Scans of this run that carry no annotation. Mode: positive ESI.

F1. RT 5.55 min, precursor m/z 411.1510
large (above 10% of base peak): 107.0509, 166.0892, 179.0369, 193.0527, 299.0961, 317.1060
small (below 10%): 148.0781, 153.0572

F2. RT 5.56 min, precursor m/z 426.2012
large (above 10% of base peak): 126.0239, 137.0982, 165.0937, 203.1098, 283.1734, 301.1847, 373.2794, 426.2005
small (below 10%): 55.0554, 67.0554, 81.0714, 93.0714, 95.0869, 97.1030, 105.0714, 107.0875, 109.1031, 119.0876, 121.1032, 125.0984, 133.1035, 145.1035, 149.0985, 177.0937, 189.0936, 205.1256, 208.0668, 273.1891, 355.2691

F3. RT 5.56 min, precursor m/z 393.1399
large (above 10% of base peak): 107.0509, 147.0465, 149.0258, 167.0366, 179.0367, 197.0476, 287.0955, 299.0960
small (below 10%): 121.0303, 343.1027, 375.1267

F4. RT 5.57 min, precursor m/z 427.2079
large (above 10% of base peak): 126.0239, 137.0985, 164.0858, 165.0937, 166.0973, 167.0369, 179.0372, 203.1096, 302.1897, 307.0495, 373.2778, 427.2079
small (below 10%): 67.0553, 69.0710, 81.0711, 93.0713, 95.0870, 107.0871, 109.1032, 119.0875, 121.0667, 136.0904, 141.0204, 159.1194, 176.0861, 177.0939, 189.0945, 204.1137, 205.1251, 301.1847, 355.2694, 374.2832

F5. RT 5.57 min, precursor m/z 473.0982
large (above 10% of base peak): 107.0509, 147.0464, 149.0258, 165.0936, 167.0365, 179.0368, 197.0473, 287.0957, 299.0959, 353.0368, 393.1412, 473.0978
small (below 10%): 95.0509, 107.0871, 111.0460, 119.0513, 121.0305, 205.0532, 273.0797, 276.1289, 428.2180

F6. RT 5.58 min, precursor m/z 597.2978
large (above 10% of base peak): 107.0872, 126.0241, 201.1676, 215.1828, 464.2903, 482.3005
small (below 10%): 67.0554, 81.0711, 85.0661, 93.0714, 95.0870, 105.0714, 109.1029, 119.0875, 121.1032, 133.1034, 135.1192, 145.1039, 147.1199, 149.1348, 159.1194, 161.1350, 175.1510, 208.0671, 339.2747

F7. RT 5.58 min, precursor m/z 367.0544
large (above 10% of base peak): 119.0511, 147.0465, 167.0366, 287.0959, 367.0530
small (below 10%): 67.0190, 91.0558, 107.0509

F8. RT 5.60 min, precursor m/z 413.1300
large (above 10% of base peak): 97.0299, 107.0509, 125.0254, 141.0571, 183.0683, 195.0684, 265.0745, 289.1112, 301.1118, 413.1292
small (below 10%): 108.0824, 121.0301, 153.0574, 165.0573, 168.1042, 177.0574

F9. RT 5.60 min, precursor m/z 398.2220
large (above 10% of base peak): 107.0509, 272.1322, 273.1355
small (below 10%): 108.0542, 120.0827, 212.1102, 213.1149, 254.1212, 255.1247

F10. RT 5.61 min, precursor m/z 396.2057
large (above 10% of base peak): 107.0509, 108.0488, 120.0828, 124.0777, 151.0778, 198.0946, 212.1103, 213.1139, 226.1262, 227.1295, 271.1242, 272.1305, 273.1356, 332.2267, 396.2047
small (below 10%): 81.0709, 96.0825, 125.0808, 139.0411, 165.0210, 166.0238, 182.1571, 199.0985, 211.1004, 246.1555, 254.1212, 301.0744, 302.0791

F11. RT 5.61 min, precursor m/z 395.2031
large (above 10% of base peak): 107.0509, 120.0829, 124.0778, 139.0412, 165.0210, 198.0947, 212.1105, 226.1263, 271.1246, 272.1324, 301.0753, 395.2027
small (below 10%): 96.0825, 183.0320, 236.1105, 254.1217, 270.1161, 289.0749

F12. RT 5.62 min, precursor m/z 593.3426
large (above 10% of base peak): 136.0780, 164.0733, 180.1049, 211.1265, 225.1422, 285.1643, 343.1707, 344.1783, 468.2561, 469.2644, 593.3425
small (below 10%): 83.0869, 212.1344, 269.1321, 270.1403, 271.1479, 283.1485

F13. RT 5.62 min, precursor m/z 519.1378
large (above 10% of base peak): 97.0301, 107.0509, 113.0252, 125.0255, 153.0209, 165.0210, 177.0212, 195.0318, 277.0390, 289.0388, 383.0821, 413.0941, 519.1366
small (below 10%): 109.0301, 123.0462, 167.0363, 183.0320, 259.0636, 271.0277, 271.0647, 283.0641, 295.0645, 395.0791, 407.0798, 425.0926

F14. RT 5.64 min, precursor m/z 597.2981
large (above 10% of base peak): 126.0241, 201.1673, 464.2903, 482.3025
small (below 10%): 67.0554, 81.0712, 85.0661, 93.0714, 95.0870, 105.0718, 107.0872, 119.0872, 121.1033, 131.0877, 133.1032, 135.1190, 145.1034, 147.1194, 149.1346, 159.1193, 161.1353, 175.1507, 189.1663, 208.0676, 215.1826, 321.2628, 339.2741

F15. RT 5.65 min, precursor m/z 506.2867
large (above 10% of base peak): 93.0714, 95.0870, 105.0716, 107.0873, 119.0875, 145.1034, 159.1193, 213.1671, 355.2685, 373.2793
small (below 10%): 55.0554, 67.0555, 79.0555, 81.0712, 91.0559, 109.1029, 121.1032, 131.0878, 133.1032, 147.1191, 157.1033, 161.1354, 171.1192, 173.1352, 199.1516, 227.1830, 241.1984

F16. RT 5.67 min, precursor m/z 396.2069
large (above 10% of base peak): 107.0509, 120.0828, 124.0777, 198.0940, 212.1104, 213.1132, 226.1261, 227.1295, 271.1244, 272.1305, 273.1355, 396.2054
small (below 10%): 96.0824, 108.0541, 125.0808, 165.0209, 166.0245, 197.0852, 199.0982, 254.1217, 302.0794

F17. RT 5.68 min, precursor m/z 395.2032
large (above 10% of base peak): 107.0509, 120.0828, 124.0778, 139.0414, 165.0210, 198.0947, 212.1103, 226.1262, 271.1245, 272.1323, 301.0753, 395.2025
small (below 10%): 96.0822, 121.0907, 179.0368, 183.0320, 211.1024, 254.1215, 270.1165, 289.0757

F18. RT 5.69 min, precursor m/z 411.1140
large (above 10% of base peak): 97.0300, 113.0251, 125.0254, 147.0465, 149.0257, 167.0367, 179.0368, 197.0475, 287.0958, 291.0546, 299.0959, 411.1140
small (below 10%): 107.0509, 119.0511, 121.0306, 193.0518

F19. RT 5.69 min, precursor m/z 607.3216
large (above 10% of base peak): 148.0781, 166.0890, 180.1049, 291.1748
small (below 10%): 106.0669, 273.1642, 303.1755

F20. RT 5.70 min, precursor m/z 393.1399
large (above 10% of base peak): 107.0509, 121.0304, 179.0368, 287.0599, 299.0592, 299.0952
small (below 10%): 69.0347, 137.0257, 173.0628, 229.0533

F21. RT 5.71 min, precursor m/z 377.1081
large (above 10% of base peak): 79.0191, 271.0643, 283.0646, 377.1077
small (below 10%): 107.0509, 121.0303, 145.0307, 213.0584

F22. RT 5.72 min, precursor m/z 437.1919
large (above 10% of base peak): 107.0507, 177.0211, 195.0318, 391.1234, 437.1902
small (below 10%): 65.9198, 90.0742, 91.0560, 97.0666, 109.0305, 165.0213, 297.0794

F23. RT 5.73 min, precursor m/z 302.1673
large (above 10% of base peak): 227.1217, 243.1529, 287.1435, 302.1671
small (below 10%): 95.0870, 97.0664, 99.0456, 101.0615, 107.0872, 123.0819, 157.0884, 198.1307, 199.0898, 213.1053, 214.1131, 226.1257, 228.1288, 229.1365, 267.1631, 284.1523

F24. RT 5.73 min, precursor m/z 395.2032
large (above 10% of base peak): 107.0509, 120.0828, 124.0778, 198.0947, 212.1104, 226.1261, 271.1245, 272.1323, 395.2023
small (below 10%): 195.0682, 197.0864, 211.1020, 254.1214, 270.1160, 289.1113, 301.0695, 301.1114

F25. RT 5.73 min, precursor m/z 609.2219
large (above 10% of base peak): 91.0558, 107.0509, 108.0828, 119.0511, 123.0462, 135.0464, 147.0461, 148.0781, 150.0935, 151.0415, 163.0417, 166.0888, 168.1050, 180.1048, 181.0527, 193.0518, 213.0941, 245.0839, 257.0849, 269.0853, 291.1765, 293.1899, 303.0913, 315.0896, 351.1271, 409.1339, 457.1721
small (below 10%): 79.0554, 95.0506, 137.0621, 139.0412, 165.0572, 299.0964, 317.1092, 363.1288, 391.1242

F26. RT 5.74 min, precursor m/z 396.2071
large (above 10% of base peak): 107.0509, 108.0545, 120.0827, 124.0778, 198.0940, 212.1104, 213.1129, 226.1261, 227.1297, 271.1246, 272.1300, 273.1357, 396.2057
small (below 10%): 81.0713, 95.0870, 125.0815, 133.0905, 197.0860, 199.0980, 254.1231, 255.1241, 302.1159

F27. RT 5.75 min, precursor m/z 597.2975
large (above 10% of base peak): 126.0241, 167.0730, 201.1671, 208.0670, 464.2903, 482.3004
small (below 10%): 67.0554, 81.0713, 91.0557, 93.0716, 95.0870, 105.0716, 107.0507, 107.0875, 109.1029, 119.0875, 121.1029, 133.1037, 135.1195, 137.0620, 145.1037, 147.1190, 161.1354, 175.1507, 189.1672, 215.1824, 321.2627, 339.2729, 417.1629, 555.0695

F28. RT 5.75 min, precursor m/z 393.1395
large (above 10% of base peak): 107.0509, 121.0303, 179.0368, 287.0598, 299.0592, 299.0951
small (below 10%): 69.0346, 173.0624, 197.0472, 229.0531

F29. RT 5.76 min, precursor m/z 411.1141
large (above 10% of base peak): 97.0300, 107.0508, 113.0251, 125.0253, 147.0464, 149.0255, 167.0366, 179.0368, 179.0722, 197.0475, 287.0950, 291.0544, 299.0956, 411.1132
small (below 10%): 79.0556, 81.0711, 97.0666, 119.0513, 121.0303, 123.0463, 133.0676, 193.0529

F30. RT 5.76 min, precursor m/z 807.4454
large (above 10% of base peak): 180.1048, 285.1645, 303.1751, 343.1700, 344.1783, 593.3412
small (below 10%): 124.0779, 138.0935, 164.0736, 272.1321, 305.1909, 345.1855, 470.2704, 595.3572, 701.4019, 807.4393

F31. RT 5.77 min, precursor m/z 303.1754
large (above 10% of base peak): 124.0777, 166.0892, 180.1048, 215.1214, 243.1530, 303.1747
small (below 10%): 120.0828, 137.0618, 138.0934, 147.0825, 148.0783, 213.1053, 214.1131, 215.1583, 226.1262, 228.1296, 229.1364, 230.1456, 244.1564, 288.1485

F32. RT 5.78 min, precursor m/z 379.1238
large (above 10% of base peak): 107.0509, 153.0207, 165.0209, 183.0318, 273.0798, 285.0801, 379.1232
small (below 10%): 141.0205, 147.0464

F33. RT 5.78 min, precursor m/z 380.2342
large (above 10% of base peak): 97.0665, 107.0509, 153.0206, 165.0209, 166.0243, 183.0318, 184.0353, 274.0832, 285.0798, 286.0836
small (below 10%): 55.0190, 99.0457, 101.0613, 108.0543, 113.0615, 121.0666, 141.0210, 147.0462, 148.0496, 154.0241, 273.0802

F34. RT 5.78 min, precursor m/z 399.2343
large (above 10% of base peak): 55.0554, 83.0868, 107.0509, 108.0825, 126.0935, 150.0938, 168.1047, 214.1261, 274.1480, 275.1795, 293.1906, 399.2338
small (below 10%): 79.0555, 166.0886, 167.0968, 180.1048, 256.1371, 339.2128

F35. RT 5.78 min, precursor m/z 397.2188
large (above 10% of base peak): 83.0869, 272.1323, 397.2178
small (below 10%): 55.0554, 126.0934, 196.1153, 198.0947, 212.1105

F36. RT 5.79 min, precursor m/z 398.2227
large (above 10% of base peak): 55.0554, 83.0869, 126.0934, 272.1324, 273.1357, 398.2211
small (below 10%): 196.1156, 212.1103, 213.1149, 254.1211

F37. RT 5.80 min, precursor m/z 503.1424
large (above 10% of base peak): 97.0300, 107.0509, 113.0252, 119.0513, 125.0253, 147.0464, 153.0208, 165.0209, 177.0210, 183.0321, 195.0320, 273.0800, 277.0387, 285.0795, 289.0382, 379.1230, 383.0815, 391.1237, 397.0973, 409.0986, 503.1407
small (below 10%): 79.0554, 93.0714, 95.0507, 95.0871, 105.0717, 107.0870, 109.0301, 109.1030, 121.0667, 147.1201, 167.0366, 191.0369, 259.0651, 271.0638, 297.0808

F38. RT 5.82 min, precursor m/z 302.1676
large (above 10% of base peak): 97.0664, 99.0457, 227.1214, 243.1530, 287.1426, 302.1671
small (below 10%): 55.0555, 57.0193, 69.0710, 79.0556, 81.0712, 93.9029, 95.0869, 99.0819, 101.0614, 107.0871, 109.1304, 113.0619, 123.0825, 124.0772, 127.0775, 167.1097, 187.0306, 199.0895, 200.1348, 213.1045, 228.1280, 229.1367, 270.8185

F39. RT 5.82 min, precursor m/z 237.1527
large (above 10% of base peak): 119.0874, 123.0825, 135.1191, 137.0984, 159.1196, 161.0988, 177.1303, 179.1096
small (below 10%): 95.0870, 105.0718, 107.0871, 109.1029, 131.0876, 219.1416, 237.1513

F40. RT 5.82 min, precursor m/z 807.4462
large (above 10% of base peak): 180.1049, 285.1646, 303.1748, 343.1708, 344.1783, 593.3409
small (below 10%): 83.0868, 120.0829, 124.0778, 138.0936, 164.0734, 271.1475, 305.1903, 345.1862, 470.2712, 595.3580, 701.4049

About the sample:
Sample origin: Mus musculus
Mass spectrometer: Q Exactive
Data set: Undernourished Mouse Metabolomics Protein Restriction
